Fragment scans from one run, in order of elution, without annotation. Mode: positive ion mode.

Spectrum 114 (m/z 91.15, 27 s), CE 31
| mz | height |
| --- | --- |
| 63.17 | 3 |
| 73.05 | 100 |

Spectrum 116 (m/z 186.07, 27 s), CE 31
| mz | height |
| --- | --- |
| 104.13 | 10 |
| 110.19 | 24 |
| 120.06 | 12 |
| 123.15 | 9 |
| 139.20 | 12 |
| 143.09 | 15 |
| 167.07 | 47 |
| 168.29 | 24 |
| 169.13 | 47 |
| 170.03 | 100 |

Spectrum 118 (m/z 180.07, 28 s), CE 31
| mz | height |
| --- | --- |
| 132.18 | 7 |
| 133.10 | 52 |
| 134.14 | 67 |
| 135.10 | 17 |
| 147.08 | 6 |
| 151.01 | 14 |
| 152.15 | 12 |
| 161.10 | 16 |
| 162.10 | 44 |
| 163.08 | 100 |

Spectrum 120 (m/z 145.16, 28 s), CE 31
| mz | height |
| --- | --- |
| 85.11 | 100 |
| 86.09 | 6 |
| 99.09 | 10 |
| 103.10 | 6 |
| 127.02 | 71 |

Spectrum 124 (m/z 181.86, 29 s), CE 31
| mz | height |
| --- | --- |
| 133.15 | 50 |
| 134.15 | 100 |
| 135.10 | 45 |
| 136.19 | 6 |
| 148.98 | 6 |
| 154.08 | 4 |
| 162.01 | 4 |
| 163.09 | 15 |
| 163.98 | 22 |
| 165.02 | 3 |

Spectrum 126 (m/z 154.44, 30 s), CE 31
| mz | height |
| --- | --- |
| 93.18 | 17 |
| 95.03 | 10 |
| 108.15 | 13 |
| 109.13 | 30 |
| 110.18 | 16 |
| 111.22 | 9 |
| 126.08 | 10 |
| 127.06 | 11 |
| 135.96 | 100 |
| 137.05 | 62 |

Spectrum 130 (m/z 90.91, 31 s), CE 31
| mz | height |
| --- | --- |
| 61.54 | 3 |
| 62.25 | 6 |
| 72.07 | 24 |
| 73.11 | 100 |
| 75.02 | 3 |

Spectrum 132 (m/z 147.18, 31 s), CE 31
| mz | height |
| --- | --- |
| 58.21 | 4 |
| 72.14 | 51 |
| 75.15 | 25 |
| 112.14 | 12 |
| 129.13 | 100 |
| 130.25 | 11 |

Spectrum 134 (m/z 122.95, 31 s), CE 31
| mz | height |
| --- | --- |
| 57.22 | 11 |
| 67.18 | 7 |
| 79.06 | 36 |
| 81.08 | 100 |
| 94.10 | 13 |
| 95.04 | 47 |
| 104.07 | 5 |
| 105.10 | 16 |
| 113.04 | 4 |
| 123.13 | 6 |

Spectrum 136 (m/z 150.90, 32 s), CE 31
| mz | height |
| --- | --- |
| 107.12 | 25 |
| 109.22 | 6 |
| 123.12 | 13 |
| 132.04 | 15 |
| 133.01 | 100 |

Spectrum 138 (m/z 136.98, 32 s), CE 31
| mz | height |
| --- | --- |
| 81.28 | 18 |
| 91.07 | 35 |
| 93.01 | 71 |
| 95.18 | 46 |
| 104.02 | 18 |
| 107.23 | 21 |
| 108.38 | 30 |
| 109.05 | 52 |
| 118.04 | 100 |
| 119.05 | 97 |

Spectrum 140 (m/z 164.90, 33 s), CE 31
| mz | height |
| --- | --- |
| 117.97 | 31 |
| 121.13 | 10 |
| 131.13 | 10 |
| 132.02 | 100 |
| 133.16 | 30 |
| 134.08 | 63 |
| 136.11 | 12 |
| 145.95 | 71 |
| 146.97 | 99 |
| 164.96 | 10 |

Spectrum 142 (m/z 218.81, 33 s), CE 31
| mz | height |
| --- | --- |
| 200.88 | 100 |
| 218.77 | 7 |

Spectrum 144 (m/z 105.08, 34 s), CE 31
| mz | height |
| --- | --- |
| 87.14 | 100 |

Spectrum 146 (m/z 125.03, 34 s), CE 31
| mz | height |
| --- | --- |
| 81.13 | 4 |
| 82.09 | 4 |
| 84.20 | 4 |
| 85.09 | 23 |
| 97.23 | 10 |
| 98.15 | 4 |
| 105.99 | 6 |
| 107.14 | 11 |
| 115.17 | 100 |
| 116.08 | 7 |

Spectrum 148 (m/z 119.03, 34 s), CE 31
| mz | height |
| --- | --- |
| 101.00 | 100 |

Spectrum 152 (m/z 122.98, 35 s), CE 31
| mz | height |
| --- | --- |
| 57.24 | 14 |
| 67.08 | 13 |
| 79.12 | 30 |
| 81.12 | 100 |
| 94.13 | 10 |
| 95.14 | 46 |
| 96.24 | 16 |
| 99.82 | 9 |
| 104.49 | 9 |
| 123.15 | 26 |

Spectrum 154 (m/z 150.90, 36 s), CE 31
| mz | height |
| --- | --- |
| 106.39 | 19 |
| 107.26 | 46 |
| 109.23 | 19 |
| 122.10 | 29 |
| 123.19 | 90 |
| 124.27 | 24 |
| 127.08 | 68 |
| 131.22 | 25 |
| 132.01 | 100 |
| 133.14 | 98 |

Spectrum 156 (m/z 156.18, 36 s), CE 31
| mz | height |
| --- | --- |
| 110.09 | 100 |
| 111.08 | 3 |

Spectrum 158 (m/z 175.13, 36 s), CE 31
| mz | height |
| --- | --- |
| 60.13 | 50 |
| 70.23 | 5 |
| 112.10 | 6 |
| 114.12 | 4 |
| 116.17 | 51 |
| 130.19 | 38 |
| 157.13 | 83 |
| 158.13 | 100 |

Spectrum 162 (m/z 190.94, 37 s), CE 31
| mz | height |
| --- | --- |
| 122.94 | 100 |

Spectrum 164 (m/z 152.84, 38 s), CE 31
| mz | height |
| --- | --- |
| 84.96 | 93 |
| 95.38 | 18 |
| 107.10 | 54 |
| 116.38 | 22 |
| 118.06 | 26 |
| 121.38 | 18 |
| 124.24 | 100 |
| 125.06 | 34 |
| 135.21 | 58 |
| 136.10 | 66 |

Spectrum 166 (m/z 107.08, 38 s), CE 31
| mz | height |
| --- | --- |
| 60.14 | 100 |
| 88.21 | 21 |
| 89.16 | 8 |
| 107.13 | 28 |

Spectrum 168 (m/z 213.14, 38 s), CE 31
| mz | height |
| --- | --- |
| 195.08 | 16 |
| 196.04 | 100 |

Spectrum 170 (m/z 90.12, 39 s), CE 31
| mz | height |
| --- | --- |
| 72.14 | 100 |

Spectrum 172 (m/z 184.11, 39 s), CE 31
| mz | height |
| --- | --- |
| 60.14 | 14 |
| 86.13 | 100 |
| 87.16 | 5 |
| 125.01 | 28 |
| 166.10 | 3 |

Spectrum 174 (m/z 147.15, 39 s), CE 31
| mz | height |
| --- | --- |
| 130.05 | 100 |

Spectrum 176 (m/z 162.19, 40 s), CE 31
| mz | height |
| --- | --- |
| 60.15 | 100 |
| 61.23 | 4 |
| 85.07 | 7 |
| 102.23 | 34 |
| 103.06 | 92 |
| 104.15 | 4 |

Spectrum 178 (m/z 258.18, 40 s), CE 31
| mz | height |
| --- | --- |
| 104.15 | 100 |

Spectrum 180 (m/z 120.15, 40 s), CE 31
| mz | height |
| --- | --- |
| 74.12 | 100 |
| 102.06 | 100 |

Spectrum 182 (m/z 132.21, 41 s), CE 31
| mz | height |
| --- | --- |
| 86.09 | 100 |
| 87.17 | 5 |
| 114.03 | 5 |

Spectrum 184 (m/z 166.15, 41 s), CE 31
| mz | height |
| --- | --- |
| 56.11 | 6 |
| 74.10 | 36 |
| 75.10 | 100 |
| 102.09 | 5 |
| 131.10 | 7 |
| 147.98 | 7 |
| 149.01 | 73 |

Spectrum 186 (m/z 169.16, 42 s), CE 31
| mz | height |
| --- | --- |
| 56.18 | 7 |
| 72.15 | 3 |
| 74.07 | 48 |
| 75.12 | 6 |
| 77.09 | 32 |
| 78.10 | 100 |
| 102.14 | 4 |
| 134.14 | 6 |
| 151.06 | 35 |
| 152.04 | 83 |

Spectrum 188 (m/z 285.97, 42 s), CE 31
| mz | height |
| --- | --- |
| 268.03 | 100 |

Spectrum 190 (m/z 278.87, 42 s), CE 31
| mz | height |
| --- | --- |
| 225.07 | 4 |
| 243.05 | 19 |
| 260.92 | 100 |

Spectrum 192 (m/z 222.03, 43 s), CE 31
| mz | height |
| --- | --- |
| 204.04 | 100 |

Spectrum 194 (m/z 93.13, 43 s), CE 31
| mz | height |
| --- | --- |
| 57.12 | 8 |
| 75.15 | 100 |

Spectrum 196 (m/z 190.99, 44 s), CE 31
| mz | height |
| --- | --- |
| 75.09 | 5 |
| 93.17 | 100 |
| 99.01 | 9 |

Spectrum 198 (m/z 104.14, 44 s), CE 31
| mz | height |
| --- | --- |
| 58.12 | 20 |
| 86.14 | 100 |

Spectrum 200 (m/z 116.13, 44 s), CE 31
| mz | height |
| --- | --- |
| 70.10 | 100 |

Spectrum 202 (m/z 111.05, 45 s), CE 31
| mz | height |
| --- | --- |
| 54.36 | 5 |
| 67.03 | 5 |
| 68.11 | 7 |
| 69.19 | 99 |
| 81.40 | 10 |
| 82.23 | 24 |
| 83.14 | 100 |
| 84.18 | 16 |
| 93.35 | 27 |

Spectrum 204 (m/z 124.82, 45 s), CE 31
| mz | height |
| --- | --- |
| 69.18 | 20 |
| 81.19 | 74 |
| 82.12 | 35 |
| 83.04 | 26 |
| 95.28 | 21 |
| 96.17 | 41 |
| 97.12 | 100 |
| 106.11 | 53 |
| 107.18 | 95 |
| 125.14 | 34 |

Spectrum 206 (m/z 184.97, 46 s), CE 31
| mz | height |
| --- | --- |
| 75.14 | 5 |
| 86.21 | 4 |
| 93.04 | 100 |
| 110.12 | 3 |
| 139.17 | 3 |
| 167.10 | 6 |

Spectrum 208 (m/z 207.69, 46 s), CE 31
| mz | height |
| --- | --- |
| 109.07 | 31 |
| 133.00 | 26 |
| 134.20 | 34 |
| 151.20 | 26 |
| 161.19 | 20 |
| 162.16 | 26 |
| 164.14 | 18 |
| 179.14 | 20 |
| 188.99 | 100 |
| 190.10 | 66 |

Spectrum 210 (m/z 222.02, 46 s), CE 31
| mz | height |
| --- | --- |
| 204.17 | 100 |

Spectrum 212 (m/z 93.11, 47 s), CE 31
| mz | height |
| --- | --- |
| 57.12 | 9 |
| 75.08 | 100 |

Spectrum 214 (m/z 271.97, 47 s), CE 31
| mz | height |
| --- | --- |
| 93.09 | 6 |
| 254.91 | 100 |

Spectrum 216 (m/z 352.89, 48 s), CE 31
| mz | height |
| --- | --- |
| 190.95 | 50 |
| 254.41 | 11 |
| 255.06 | 96 |
| 261.00 | 100 |
| 317.22 | 10 |
| 335.16 | 11 |

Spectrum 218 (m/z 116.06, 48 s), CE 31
| mz | height |
| --- | --- |
| 70.09 | 100 |

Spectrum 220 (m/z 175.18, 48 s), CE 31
| mz | height |
| --- | --- |
| 112.07 | 100 |
| 129.01 | 76 |
| 157.06 | 25 |

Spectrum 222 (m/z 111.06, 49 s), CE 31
| mz | height |
| --- | --- |
| 55.17 | 9 |
| 57.10 | 5 |
| 65.15 | 6 |
| 67.09 | 13 |
| 68.27 | 21 |
| 69.17 | 58 |
| 82.11 | 16 |
| 83.17 | 97 |
| 93.05 | 100 |
| 94.12 | 7 |

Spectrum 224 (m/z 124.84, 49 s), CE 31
| mz | height |
| --- | --- |
| 68.09 | 21 |
| 69.17 | 13 |
| 79.10 | 14 |
| 81.18 | 37 |
| 96.15 | 24 |
| 97.17 | 90 |
| 106.03 | 34 |
| 107.11 | 100 |
| 108.14 | 12 |
| 125.18 | 30 |

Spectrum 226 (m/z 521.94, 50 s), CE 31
| mz | height |
| --- | --- |
| 324.87 | 59 |
| 342.76 | 5 |
| 485.32 | 4 |
| 486.57 | 100 |
| 504.75 | 12 |

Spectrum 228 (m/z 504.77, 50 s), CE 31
| mz | height |
| --- | --- |
| 325.05 | 89 |
| 382.32 | 38 |
| 405.88 | 59 |
| 411.89 | 76 |
| 414.68 | 33 |
| 422.62 | 38 |
| 485.93 | 82 |
| 486.61 | 100 |
| 487.31 | 58 |
| 488.30 | 33 |

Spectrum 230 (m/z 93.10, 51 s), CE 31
| mz | height |
| --- | --- |
| 57.11 | 8 |
| 75.16 | 100 |

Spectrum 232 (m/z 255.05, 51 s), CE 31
| mz | height |
| --- | --- |
| 123.21 | 100 |

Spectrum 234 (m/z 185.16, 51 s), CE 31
| mz | height |
| --- | --- |
| 86.15 | 51 |
| 93.13 | 71 |
| 94.15 | 22 |
| 110.10 | 73 |
| 125.04 | 25 |
| 138.30 | 19 |
| 139.13 | 43 |
| 157.18 | 32 |
| 166.02 | 19 |
| 167.07 | 100 |

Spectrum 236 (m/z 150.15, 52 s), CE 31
| mz | height |
| --- | --- |
| 103.21 | 14 |
| 104.19 | 14 |
| 105.10 | 6 |
| 121.13 | 8 |
| 122.58 | 6 |
| 123.21 | 31 |
| 131.04 | 37 |
| 132.08 | 100 |
| 133.17 | 41 |
| 150.13 | 56 |

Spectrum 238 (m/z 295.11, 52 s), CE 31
| mz | height |
| --- | --- |
| 149.12 | 4 |
| 166.05 | 100 |

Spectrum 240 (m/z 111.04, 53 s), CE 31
| mz | height |
| --- | --- |
| 55.22 | 14 |
| 67.08 | 33 |
| 68.24 | 20 |
| 69.09 | 49 |
| 82.19 | 12 |
| 83.07 | 100 |
| 84.14 | 15 |
| 93.19 | 78 |
| 94.06 | 12 |
| 111.14 | 15 |

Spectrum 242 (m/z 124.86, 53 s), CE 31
| mz | height |
| --- | --- |
| 68.12 | 17 |
| 69.15 | 15 |
| 81.11 | 19 |
| 82.20 | 14 |
| 83.14 | 10 |
| 96.41 | 22 |
| 97.11 | 37 |
| 106.08 | 27 |
| 107.16 | 100 |
| 108.09 | 13 |

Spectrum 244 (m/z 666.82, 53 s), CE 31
| mz | height |
| --- | --- |
| 464.08 | 34 |
| 476.82 | 33 |
| 486.19 | 61 |
| 488.03 | 52 |
| 533.78 | 85 |
| 547.19 | 66 |
| 585.27 | 48 |
| 630.18 | 44 |
| 647.13 | 52 |
| 648.40 | 100 |

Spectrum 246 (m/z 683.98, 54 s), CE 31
| mz | height |
| --- | --- |
| 267.30 | 23 |
| 324.95 | 55 |
| 341.01 | 16 |
| 399.17 | 51 |
| 429.11 | 27 |
| 461.15 | 17 |
| 486.50 | 100 |
| 529.36 | 22 |
| 619.07 | 16 |
| 648.77 | 18 |

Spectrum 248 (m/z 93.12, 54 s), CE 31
| mz | height |
| --- | --- |
| 57.10 | 7 |
| 75.15 | 100 |

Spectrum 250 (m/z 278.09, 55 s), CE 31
| mz | height |
| --- | --- |
| 260.11 | 100 |

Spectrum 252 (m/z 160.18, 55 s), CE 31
| mz | height |
| --- | --- |
| 60.11 | 66 |
| 83.11 | 6 |
| 101.06 | 100 |
| 102.07 | 4 |

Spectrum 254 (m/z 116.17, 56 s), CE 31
| mz | height |
| --- | --- |
| 70.09 | 100 |
| 97.05 | 4 |

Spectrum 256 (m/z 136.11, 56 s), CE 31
| mz | height |
| --- | --- |
| 89.12 | 74 |
| 90.13 | 12 |
| 93.16 | 25 |
| 107.18 | 94 |
| 108.08 | 12 |
| 109.01 | 9 |
| 117.38 | 11 |
| 118.03 | 22 |
| 119.07 | 18 |
| 136.12 | 100 |

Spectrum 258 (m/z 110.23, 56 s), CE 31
| mz | height |
| --- | --- |
| 67.19 | 15 |
| 68.11 | 8 |
| 81.25 | 6 |
| 82.18 | 14 |
| 83.10 | 14 |
| 93.04 | 100 |

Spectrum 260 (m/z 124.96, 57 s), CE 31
| mz | height |
| --- | --- |
| 68.13 | 8 |
| 69.11 | 9 |
| 81.07 | 24 |
| 82.12 | 12 |
| 83.19 | 10 |
| 96.15 | 13 |
| 97.19 | 61 |
| 106.26 | 26 |
| 107.16 | 100 |
| 108.01 | 22 |

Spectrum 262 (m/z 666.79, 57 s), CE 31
| mz | height |
| --- | --- |
| 409.95 | 15 |
| 440.16 | 25 |
| 487.20 | 20 |
| 504.62 | 36 |
| 558.40 | 29 |
| 561.13 | 100 |
| 601.72 | 14 |
| 646.12 | 13 |
| 648.90 | 70 |
| 649.58 | 32 |

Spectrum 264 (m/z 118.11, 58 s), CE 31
| mz | height |
| --- | --- |
| 72.12 | 100 |

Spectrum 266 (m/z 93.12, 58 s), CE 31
| mz | height |
| --- | --- |
| 57.14 | 6 |
| 75.03 | 100 |

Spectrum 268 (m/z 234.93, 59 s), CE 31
| mz | height |
| --- | --- |
| 118.07 | 100 |
| 163.04 | 4 |
| 179.18 | 6 |
| 217.08 | 12 |

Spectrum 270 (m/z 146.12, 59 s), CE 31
| mz | height |
| --- | --- |
| 60.08 | 13 |
| 85.14 | 3 |
| 86.23 | 31 |
| 87.09 | 97 |
| 88.10 | 4 |
| 104.18 | 75 |
| 127.02 | 7 |
| 128.16 | 100 |
| 129.02 | 47 |

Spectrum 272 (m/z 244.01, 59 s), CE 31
| mz | height |
| --- | --- |
| 112.17 | 100 |

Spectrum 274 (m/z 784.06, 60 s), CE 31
| mz | height |
| --- | --- |
| 271.03 | 7 |
| 288.85 | 8 |
| 324.99 | 100 |
| 486.02 | 8 |
| 486.67 | 59 |
| 648.76 | 11 |

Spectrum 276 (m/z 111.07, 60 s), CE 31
| mz | height |
| --- | --- |
| 67.15 | 5 |
| 82.11 | 29 |
| 83.13 | 16 |
| 84.20 | 100 |
| 93.05 | 12 |
| 94.16 | 45 |
| 103.17 | 6 |

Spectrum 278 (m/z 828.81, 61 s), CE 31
| mz | height |
| --- | --- |
| 324.95 | 95 |
| 486.58 | 25 |
| 648.96 | 100 |
| 681.55 | 31 |
| 713.11 | 47 |
| 730.05 | 59 |
| 740.60 | 19 |
| 747.36 | 69 |
| 770.07 | 89 |
| 811.38 | 55 |

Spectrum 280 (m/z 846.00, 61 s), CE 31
| mz | height |
| --- | --- |
| 324.99 | 5 |
| 450.29 | 12 |
| 486.50 | 24 |
| 648.61 | 20 |
| 666.76 | 100 |
| 754.83 | 92 |
| 785.05 | 14 |
| 810.88 | 85 |
| 826.27 | 22 |
| 828.71 | 8 |

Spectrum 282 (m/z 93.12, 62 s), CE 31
| mz | height |
| --- | --- |
| 57.11 | 8 |
| 75.18 | 100 |

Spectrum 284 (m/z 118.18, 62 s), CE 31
| mz | height |
| --- | --- |
| 72.23 | 100 |

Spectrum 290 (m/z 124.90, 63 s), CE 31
| mz | height |
| --- | --- |
| 68.13 | 11 |
| 69.19 | 12 |
| 81.09 | 9 |
| 82.03 | 6 |
| 83.15 | 6 |
| 96.16 | 11 |
| 97.13 | 38 |
| 106.04 | 14 |
| 107.14 | 100 |
| 108.13 | 11 |

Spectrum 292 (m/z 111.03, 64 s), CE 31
| mz | height |
| --- | --- |
| 67.17 | 13 |
| 68.14 | 9 |
| 69.17 | 46 |
| 70.23 | 5 |
| 82.27 | 26 |
| 83.19 | 68 |
| 84.13 | 12 |
| 89.98 | 4 |
| 93.07 | 100 |
| 111.15 | 9 |

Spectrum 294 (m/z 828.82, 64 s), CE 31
| mz | height |
| --- | --- |
| 306.74 | 8 |
| 324.96 | 51 |
| 486.70 | 100 |
| 612.82 | 10 |
| 648.58 | 23 |
| 667.15 | 7 |
| 686.38 | 24 |
| 805.44 | 9 |
| 810.07 | 8 |
| 810.77 | 24 |

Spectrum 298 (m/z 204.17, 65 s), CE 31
| mz | height |
| --- | --- |
| 60.22 | 13 |
| 85.08 | 100 |
| 100.08 | 12 |
| 125.21 | 9 |
| 126.17 | 5 |
| 144.21 | 7 |
| 145.06 | 80 |
| 146.16 | 3 |
| 185.14 | 14 |
| 186.13 | 6 |

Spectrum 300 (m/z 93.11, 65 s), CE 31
| mz | height |
| --- | --- |
| 57.03 | 15 |
| 75.05 | 100 |

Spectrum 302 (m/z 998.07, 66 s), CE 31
| mz | height |
| --- | --- |
| 324.39 | 8 |
| 325.06 | 57 |
| 485.93 | 16 |
| 486.69 | 100 |
| 504.44 | 5 |
| 648.00 | 10 |
| 648.82 | 51 |
| 666.80 | 12 |
| 810.74 | 17 |
| 828.67 | 8 |

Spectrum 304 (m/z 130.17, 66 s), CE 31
| mz | height |
| --- | --- |
| 84.09 | 100 |

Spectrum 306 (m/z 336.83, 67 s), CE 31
| mz | height |
| --- | --- |
| 169.17 | 100 |

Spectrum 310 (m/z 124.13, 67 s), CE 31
| mz | height |
| --- | --- |
| 57.05 | 1 |
| 68.13 | 2 |
| 78.22 | 1 |
| 79.09 | 1 |
| 80.05 | 1 |
| 81.34 | 2 |
| 95.15 | 4 |
| 106.09 | 2 |
| 107.07 | 2 |
| 124.14 | 100 |

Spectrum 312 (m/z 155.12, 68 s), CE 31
| mz | height |
| --- | --- |
| 107.18 | 9 |
| 108.13 | 29 |
| 109.11 | 30 |
| 136.12 | 7 |
| 137.10 | 100 |
| 138.08 | 99 |

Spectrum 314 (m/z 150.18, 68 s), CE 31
| mz | height |
| --- | --- |
| 104.07 | 32 |
| 133.01 | 100 |

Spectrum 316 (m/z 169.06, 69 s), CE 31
| mz | height |
| --- | --- |
| 126.09 | 5 |
| 141.06 | 100 |
| 142.10 | 5 |
| 151.15 | 13 |
| 152.06 | 26 |

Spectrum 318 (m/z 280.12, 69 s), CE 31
| mz | height |
| --- | --- |
| 262.12 | 100 |

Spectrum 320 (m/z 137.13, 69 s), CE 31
| mz | height |
| --- | --- |
| 65.04 | 12 |
| 73.10 | 8 |
| 81.11 | 3 |
| 90.12 | 8 |
| 95.12 | 3 |
| 109.18 | 4 |
| 119.08 | 100 |
| 137.07 | 65 |

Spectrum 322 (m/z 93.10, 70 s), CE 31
| mz | height |
| --- | --- |
| 57.11 | 11 |
| 75.07 | 100 |

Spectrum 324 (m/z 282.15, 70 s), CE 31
| mz | height |
| --- | --- |
| 150.10 | 100 |
| 263.10 | 54 |
| 264.15 | 9 |

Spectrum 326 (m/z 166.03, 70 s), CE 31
| mz | height |
| --- | --- |
| 120.11 | 4 |
| 148.96 | 100 |

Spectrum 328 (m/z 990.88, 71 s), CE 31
| mz | height |
| --- | --- |
| 324.47 | 13 |
| 325.38 | 8 |
| 486.47 | 51 |
| 648.97 | 79 |
| 810.97 | 100 |
| 854.28 | 17 |
| 889.74 | 77 |
| 921.69 | 27 |

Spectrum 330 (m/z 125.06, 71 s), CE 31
| mz | height |
| --- | --- |
| 68.13 | 21 |
| 69.19 | 33 |
| 81.15 | 23 |
| 82.14 | 21 |
| 83.21 | 13 |
| 96.09 | 13 |
| 97.16 | 58 |
| 106.15 | 17 |
| 107.14 | 100 |
| 108.11 | 27 |

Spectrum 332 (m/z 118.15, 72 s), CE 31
| mz | height |
| --- | --- |
| 72.11 | 100 |

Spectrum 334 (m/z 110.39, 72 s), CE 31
| mz | height |
| --- | --- |
| 55.21 | 14 |
| 65.10 | 3 |
| 67.19 | 9 |
| 68.14 | 28 |
| 69.15 | 21 |
| 81.13 | 10 |
| 82.07 | 19 |
| 83.20 | 100 |
| 93.16 | 85 |
| 110.30 | 6 |

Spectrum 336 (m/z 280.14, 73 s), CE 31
| mz | height |
| --- | --- |
| 262.10 | 100 |

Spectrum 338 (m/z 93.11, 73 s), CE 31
| mz | height |
| --- | --- |
| 57.10 | 11 |
| 75.02 | 100 |

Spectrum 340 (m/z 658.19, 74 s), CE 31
| mz | height |
| --- | --- |
| 198.28 | 100 |
| 267.44 | 56 |
| 360.12 | 25 |
| 399.18 | 28 |
| 400.26 | 34 |
| 421.10 | 29 |
| 473.41 | 62 |
| 528.14 | 34 |
| 611.94 | 40 |
| 640.38 | 80 |

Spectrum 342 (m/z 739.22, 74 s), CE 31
| mz | height |
| --- | --- |
| 324.98 | 38 |
| 523.19 | 33 |
| 540.23 | 22 |
| 568.90 | 21 |
| 576.11 | 100 |
| 577.72 | 23 |
| 606.20 | 17 |
| 628.79 | 22 |
| 684.53 | 25 |
| 689.30 | 84 |

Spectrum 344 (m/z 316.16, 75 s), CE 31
| mz | height |
| --- | --- |
| 137.07 | 100 |
| 154.04 | 89 |
| 298.13 | 12 |

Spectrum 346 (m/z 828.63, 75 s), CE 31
| mz | height |
| --- | --- |
| 324.88 | 24 |
| 404.98 | 13 |
| 486.58 | 100 |
| 503.24 | 43 |
| 557.79 | 12 |
| 648.86 | 74 |
| 677.63 | 14 |
| 738.47 | 9 |
| 751.72 | 10 |
| 810.72 | 64 |

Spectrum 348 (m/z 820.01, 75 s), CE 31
| mz | height |
| --- | --- |
| 437.49 | 34 |
| 566.56 | 28 |
| 596.73 | 28 |
| 699.48 | 26 |
| 708.31 | 31 |
| 717.43 | 26 |
| 728.90 | 100 |
| 731.87 | 31 |
| 770.11 | 25 |
| 784.63 | 34 |

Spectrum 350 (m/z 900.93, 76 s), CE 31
| mz | height |
| --- | --- |
| 449.14 | 87 |
| 509.36 | 19 |
| 514.14 | 82 |
| 523.86 | 69 |
| 625.04 | 31 |
| 648.02 | 100 |
| 727.87 | 50 |
| 785.75 | 62 |
| 810.43 | 24 |
| 883.16 | 27 |

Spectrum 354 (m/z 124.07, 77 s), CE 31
| mz | height |
| --- | --- |
| 107.06 | 100 |

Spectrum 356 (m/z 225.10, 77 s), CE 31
| mz | height |
| --- | --- |
| 208.03 | 100 |

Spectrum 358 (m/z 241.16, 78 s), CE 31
| mz | height |
| --- | --- |
| 84.09 | 22 |
| 98.13 | 4 |
| 128.14 | 27 |
| 144.12 | 15 |
| 196.11 | 100 |
| 197.18 | 7 |
| 213.13 | 5 |
| 223.20 | 5 |
| 224.14 | 4 |
| 241.27 | 5 |

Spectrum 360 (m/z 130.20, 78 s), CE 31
| mz | height |
| --- | --- |
| 84.06 | 100 |

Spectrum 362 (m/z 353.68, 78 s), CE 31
| mz | height |
| --- | --- |
| 156.21 | 92 |
| 223.12 | 30 |
| 238.13 | 24 |
| 281.58 | 23 |
| 319.20 | 30 |
| 323.86 | 31 |
| 330.78 | 35 |
| 335.20 | 59 |
| 336.16 | 100 |
| 337.08 | 29 |

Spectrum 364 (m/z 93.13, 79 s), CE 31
| mz | height |
| --- | --- |
| 57.06 | 12 |
| 75.10 | 100 |

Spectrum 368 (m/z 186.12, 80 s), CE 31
| mz | height |
| --- | --- |
| 140.15 | 17 |
| 168.09 | 5 |
| 169.12 | 100 |

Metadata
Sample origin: Rattus norvegicus
MS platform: Thermo Q Exactive Orbitrap
Study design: Study of cerebral metabolite pools in rat brain after acute cocaine injection and after withdrawal following repeated cocaine, compared with controls.
Sample: method: positive mode, reversed phase C18-PFP; material: brain tissue; chromatography: Reversed phase; ACE Excel 2 C18-PFP (100 x 2.1mm, 2um)
Title: Cocaine administration and withdrawal
Repository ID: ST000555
